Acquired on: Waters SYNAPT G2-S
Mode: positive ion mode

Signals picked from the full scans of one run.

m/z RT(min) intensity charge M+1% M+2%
107.085 3.60 8.1e2 - - -
107.049 3.60 8.0e2 - - -
175.147 3.60 8.0e2 - - -
164.036 3.60 8.0e2 - - -
168.064 3.60 7.8e2 - - -
245.150 3.60 7.4e2 - - -
190.085 3.60 7.2e2 - - -
121.065 3.60 7.2e2 - - -
125.060 3.60 7.1e2 - - -
147.044 3.60 7.1e2 - - -
227.102 3.60 6.8e2 - - -
333.151 3.60 6.7e2 - - -
215.070 3.60 6.7e2 - - -
212.091 3.60 6.6e2 - - -
198.086 3.60 6.5e2 - - -
115.054 3.60 6.4e2 - - -
177.054 3.60 6.4e2 - - -
105.069 3.60 6.4e2 - - -
239.069 3.60 6.3e2 - - -
241.158 3.60 6.2e2 - - -
211.108 3.60 6.2e2 - - -
163.039 3.60 6.1e2 - - -
147.080 3.60 6.1e2 - - -
174.054 3.60 6.0e2 - - -
163.075 3.60 5.9e2 - - -
272.123 3.60 5.8e2 - - -
287.159 3.60 5.7e2 - - -
209.153 3.60 5.6e2 - - -
194.081 3.60 5.5e2 - - -
219.137 3.60 5.4e2 - - -
237.147 3.60 5.4e2 - - -
190.049 3.60 5.4e2 - - -
180.087 3.60 5.3e2 - - -
139.038 3.60 5.0e2 - - -
228.048 3.60 5.0e2 - - -
298.091 3.60 4.9e2 - - -
130.086 3.60 4.9e2 - - -
177.127 3.60 4.8e2 - - -
254.101 3.60 4.8e2 - - -
150.091 3.60 4.7e2 - - -
